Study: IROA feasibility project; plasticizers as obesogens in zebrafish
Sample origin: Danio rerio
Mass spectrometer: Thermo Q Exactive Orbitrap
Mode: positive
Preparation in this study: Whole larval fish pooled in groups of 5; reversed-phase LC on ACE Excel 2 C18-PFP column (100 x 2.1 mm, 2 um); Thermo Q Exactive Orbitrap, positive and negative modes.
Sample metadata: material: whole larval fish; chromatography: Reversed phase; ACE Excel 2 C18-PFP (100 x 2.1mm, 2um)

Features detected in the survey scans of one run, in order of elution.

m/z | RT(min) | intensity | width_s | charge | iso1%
293.174 | 12.01 | 5.3e4 | 3 | 1 | 24
255.158 | 12.02 | 6.4e4 | 3 | 1 | 17
235.130 | 12.02 | 4.4e4 | 3 | - | -
259.189 | 12.02 | 7.5e4 | 2 | 1 | 16
90.507 | 12.03 | 5.7e4 | 20 | - | -
89.507 | 12.04 | 1.0e5 | 3 | - | -
79.018 | 12.04 | 2.2e5 | 3 | - | -
367.332 | 12.04 | 7.0e4 | 3 | 1 | 26
209.190 | 12.06 | 8.7e4 | 5 | - | -
123.049 | 12.06 | 1.1e5 | 60 | - | -
131.533 | 12.06 | 5.6e4 | 11 | - | -
172.169 | 12.06 | 1.5e5 | 3 | 1 | 14
215.070 | 12.06 | 5.6e4 | 3 | 1 | 15
102.007 | 12.06 | 5.5e4 | 5 | - | -
88.023 | 12.07 | 1.0e5 | 1 | - | -
185.153 | 12.09 | 6.4e4 | 6 | - | -
79.018 | 12.10 | 2.2e5 | 2 | - | -
88.023 | 12.10 | 1.3e5 | 5 | - | -
183.137 | 12.10 | 5.3e4 | 6 | - | -
181.086 | 12.11 | 8.1e4 | 3 | 1 | 10
83.517 | 12.11 | 4.4e4 | 9 | - | -
179.106 | 12.11 | 3.8e4 | 3 | - | -
219.138 | 12.11 | 7.8e4 | 3 | 1 | 20
102.062 | 12.12 | 4.5e4 | 5 | - | -
262.143 | 12.12 | 3.2e5 | 2 | 1 | 16
203.107 | 12.12 | 2.4e5 | 2 | 1 | 14
219.606 | 12.12 | 8.8e4 | 3 | 2 | 29
199.093 | 12.12 | 8.4e4 | 3 | 2 | 25
161.096 | 12.12 | 8.3e4 | 3 | 1 | 12
293.174 | 12.13 | 4.5e4 | 6 | - | -
328.210 | 12.13 | 7.4e4 | 2 | 1 | 25
89.507 | 12.15 | 9.2e4 | 3 | - | -
73.532 | 12.16 | 4.0e4 | 6 | - | -
88.023 | 12.17 | 1.1e5 | 3 | - | -
333.166 | 12.18 | 1.7e5 | 2 | 1 | 21
216.096 | 12.18 | 8.6e4 | 3 | 2 | 20
209.154 | 12.19 | 2.5e5 | 4 | 1 | 15
89.507 | 12.20 | 8.7e4 | 5 | - | -
317.279 | 12.20 | 5.2e4 | 3 | - | -
153.127 | 12.20 | 5.8e4 | 3 | - | -
309.169 | 12.22 | 9.7e4 | 3 | 1 | 23
135.080 | 12.24 | 9.9e4 | 8 | 1 | 10
227.200 | 12.24 | 7.8e4 | 2 | 1 | 17
263.221 | 12.24 | 4.0e4 | 2 | 1 | 12
88.023 | 12.25 | 1.4e5 | 47 | - | -
73.532 | 12.25 | 4.4e4 | 36 | - | -
285.205 | 12.25 | 6.7e4 | 5 | - | -
79.018 | 12.26 | 2.5e5 | 10 | - | -
102.007 | 12.28 | 4.7e4 | 24 | - | -
295.190 | 12.30 | 6.9e4 | 3 | 1 | 24
540.411 | 12.31 | 1.7e5 | 5 | 1 | 32
92.522 | 12.31 | 1.1e5 | 36 | - | -
318.300 | 12.31 | 1.1e5 | 3 | 1 | 20
523.385 | 12.31 | 4.9e4 | 5 | 1 | 31
82.022 | 12.33 | 8.4e4 | 20 | - | -
345.226 | 12.33 | 4.4e4 | 2 | 1 | 21
413.289 | 12.34 | 1.2e5 | 2 | 1 | 22
373.294 | 12.34 | 7.2e4 | 2 | 1 | 20
391.306 | 12.34 | 5.8e4 | 2 | 1 | 21
171.138 | 12.35 | 2.3e5 | 6 | 1 | 10
255.195 | 12.36 | 8.2e4 | 3 | 1 | 17
277.178 | 12.36 | 6.3e4 | 4 | - | -
183.174 | 12.36 | 6.6e4 | 5 | - | -
239.162 | 12.36 | 6.0e4 | 3 | - | -
111.117 | 12.37 | 1.5e5 | 3 | 1 | 10
199.169 | 12.37 | 6.9e4 | 5 | 1 | 13
327.006 | 12.37 | 2.7e5 | 3 | 1 | 11
331.002 | 12.37 | 8.7e4 | 3 | 1 | 9
348.988 | 12.37 | 6.6e4 | 3 | - | -
153.091 | 12.37 | 4.6e4 | 5 | - | -
350.988 | 12.38 | 6.1e4 | 3 | - | -
290.269 | 12.38 | 7.4e4 | 3 | 1 | 19
186.221 | 12.39 | 1.8e5 | 3 | 1 | 13
90.507 | 12.40 | 5.1e4 | 6 | - | -
245.077 | 12.42 | 2.9e5 | 3 | 1 | 14
149.023 | 12.42 | 1.8e5 | 3 | 1 | 9
163.133 | 12.43 | 1.6e5 | 3 | 1 | 8
359.238 | 12.43 | 1.4e5 | 3 | 1 | 20
103.075 | 12.43 | 4.8e4 | 3 | - | -
89.507 | 12.45 | 7.6e4 | 3 | - | -
191.143 | 12.46 | 2.0e5 | 3 | 1 | 15
213.148 | 12.46 | 1.3e5 | 3 | 1 | 14
195.137 | 12.46 | 8.5e4 | 3 | 1 | 13
89.507 | 12.49 | 8.1e4 | 6 | - | -
376.201 | 12.50 | 1.9e5 | 3 | 1 | 25
273.206 | 12.50 | 5.6e4 | 2 | 1 | 15
79.018 | 12.51 | 2.0e5 | 5 | - | -
311.185 | 12.51 | 1.3e5 | 3 | 1 | 23
288.253 | 12.52 | 4.1e4 | 3 | - | -
211.169 | 12.52 | 4.1e4 | 7 | - | -
436.231 | 12.53 | 4.5e4 | 22 | - | -
407.302 | 12.54 | 2.9e5 | 3 | 1 | 25
773.497 | 12.54 | 9.3e4 | 2 | 1 | 43
434.310 | 12.54 | 8.3e4 | 3 | 1 | 28
768.542 | 12.54 | 6.9e4 | 2 | 1 | 54
228.120 | 12.54 | 2.2e5 | 2 | 2 | 34
84.064 | 12.54 | 1.4e5 | 33 | - | -
414.214 | 12.55 | 1.4e5 | 2 | 1 | 25
419.302 | 12.55 | 7.7e4 | 2 | 1 | 27
108.536 | 12.55 | 4.1e4 | 59 | - | -
104.107 | 12.56 | 3.9e4 | 10 | - | -
243.195 | 12.57 | 4.5e4 | 3 | - | -
89.507 | 12.57 | 7.6e4 | 9 | - | -
200.201 | 12.58 | 1.9e5 | 5 | 1 | 13
217.180 | 12.58 | 1.0e5 | 3 | 1 | 15
90.507 | 12.58 | 5.3e4 | 10 | - | -
169.093 | 12.58 | 5.1e4 | 2 | - | -
193.122 | 12.59 | 1.2e5 | 3 | 1 | 14
82.022 | 12.59 | 6.7e4 | 7 | - | -
104.107 | 12.59 | 5.9e4 | 3 | - | -
244.263 | 12.61 | 1.2e5 | 3 | 1 | 18
436.228 | 12.61 | 5.0e4 | 5 | - | -
235.132 | 12.61 | 4.9e4 | 15 | - | -
181.122 | 12.61 | 1.3e5 | 3 | 1 | 12
241.142 | 12.61 | 9.4e4 | 3 | 1 | 16
79.018 | 12.62 | 1.8e5 | 3 | - | -
257.210 | 12.62 | 6.5e4 | 3 | 1 | 15
279.192 | 12.63 | 6.5e4 | 4 | 1 | 16
239.201 | 12.63 | 4.1e4 | 5 | - | -
202.086 | 12.64 | 8.7e4 | 2 | 1 | 15
79.018 | 12.64 | 1.7e5 | 2 | - | -
357.120 | 12.64 | 5.3e4 | 2 | - | -
364.223 | 12.64 | 4.2e4 | 3 | 1 | 25
82.537 | 12.65 | 1.3e5 | 6 | - | -
272.257 | 12.66 | 2.3e5 | 3 | 1 | 19
598.449 | 12.66 | 7.8e4 | 5 | 1 | 41
85.101 | 12.66 | 6.9e4 | 3 | - | -
79.018 | 12.68 | 1.6e5 | 2 | - | -
295.190 | 12.68 | 2.8e5 | 2 | 1 | 19
330.227 | 12.68 | 8.6e4 | 2 | 1 | 16
217.104 | 12.68 | 5.0e4 | 2 | 2 | 23
335.218 | 12.69 | 1.2e5 | 3 | 1 | 19
288.289 | 12.69 | 9.3e4 | 3 | 1 | 17
200.201 | 12.69 | 8.7e4 | 5 | 1 | 14
239.127 | 12.69 | 4.7e4 | 3 | - | -
335.184 | 12.69 | 4.4e4 | 3 | 1 | 24
313.236 | 12.69 | 6.9e4 | 4 | - | -
302.135 | 12.70 | 2.6e5 | 3 | 1 | 17
120.081 | 12.70 | 1.2e5 | 3 | 1 | 8
79.018 | 12.71 | 1.6e5 | 7 | - | -
317.268 | 12.71 | 4.1e4 | 3 | - | -
219.195 | 12.72 | 1.0e5 | 3 | 1 | 17
299.256 | 12.72 | 8.3e4 | 3 | 1 | 18
236.222 | 12.72 | 6.0e4 | 3 | - | -
82.537 | 12.72 | 1.2e5 | 12 | - | -
70.013 | 12.73 | 1.9e5 | 27 | - | -
244.226 | 12.74 | 4.5e4 | 3 | 1 | 18
89.507 | 12.74 | 6.6e4 | 3 | - | -
90.507 | 12.74 | 4.7e4 | 4 | - | -
200.237 | 12.75 | 6.5e4 | 3 | 1 | 15
186.185 | 12.76 | 6.0e4 | 3 | 1 | 12
82.022 | 12.76 | 5.5e4 | 10 | - | -
187.585 | 12.76 | 5.1e4 | 2 | - | -
339.153 | 12.76 | 4.8e4 | 3 | 1 | 21
225.148 | 12.77 | 7.9e4 | 3 | 1 | 14
221.117 | 12.77 | 4.0e4 | 3 | - | -
196.591 | 12.77 | 7.5e4 | 3 | 2 | 30
415.212 | 12.78 | 1.2e5 | 3 | 1 | 26
432.237 | 12.78 | 6.8e4 | 3 | 1 | 22
460.270 | 12.78 | 4.7e4 | 2 | 1 | 26
437.193 | 12.78 | 2.5e5 | 3 | 1 | 27
453.166 | 12.78 | 5.9e4 | 3 | 1 | 28
299.256 | 12.79 | 1.4e5 | 3 | 1 | 20
339.250 | 12.79 | 6.3e4 | 3 | 1 | 21
89.507 | 12.79 | 6.1e4 | 3 | - | -
197.153 | 12.79 | 6.0e4 | 6 | - | -
281.247 | 12.79 | 1.4e5 | 3 | 1 | 20
171.138 | 12.79 | 1.2e5 | 3 | 1 | 12
153.127 | 12.79 | 7.9e4 | 3 | - | -
334.294 | 12.79 | 4.0e4 | 3 | - | -
297.081 | 12.80 | 2.2e5 | 3 | 1 | 27
223.063 | 12.80 | 1.8e5 | 3 | - | -
332.119 | 12.80 | 1.2e5 | 3 | 1 | 25
197.537 | 12.80 | 1.2e5 | 3 | 2 | 25
315.092 | 12.80 | 6.3e4 | 3 | 1 | 23
367.172 | 12.80 | 4.2e4 | 3 | 1 | 27
90.507 | 12.80 | 4.1e4 | 3 | - | -
219.175 | 12.81 | 1.3e5 | 2 | 1 | 15
79.018 | 12.81 | 1.6e5 | 1 | - | -
183.174 | 12.82 | 4.8e4 | 10 | - | -
89.507 | 12.84 | 6.5e4 | 3 | - | -
353.145 | 12.84 | 4.5e4 | 14 | - | -
79.018 | 12.85 | 1.5e5 | 5 | - | -
82.022 | 12.85 | 5.5e4 | 11 | - | -
244.226 | 12.86 | 4.3e4 | 3 | - | -
227.200 | 12.87 | 1.8e5 | 3 | 1 | 14
249.182 | 12.87 | 1.5e5 | 3 | 1 | 12
205.158 | 12.87 | 4.0e4 | 35 | - | -
200.201 | 12.88 | 1.1e5 | 3 | 1 | 13
227.128 | 12.89 | 1.2e5 | 3 | 1 | 17
227.164 | 12.89 | 1.1e5 | 3 | 1 | 16
249.109 | 12.89 | 9.2e4 | 3 | 1 | 10
209.154 | 12.89 | 4.8e4 | 3 | 1 | 15
89.507 | 12.89 | 6.2e4 | 7 | - | -
90.507 | 12.90 | 4.5e4 | 4 | - | -
251.164 | 12.91 | 2.5e5 | 3 | 1 | 17
231.158 | 12.91 | 6.1e4 | 3 | - | -
253.140 | 12.91 | 5.0e4 | 3 | - | -
167.107 | 12.91 | 4.5e4 | 3 | - | -
288.289 | 12.92 | 5.2e4 | 3 | 1 | 21
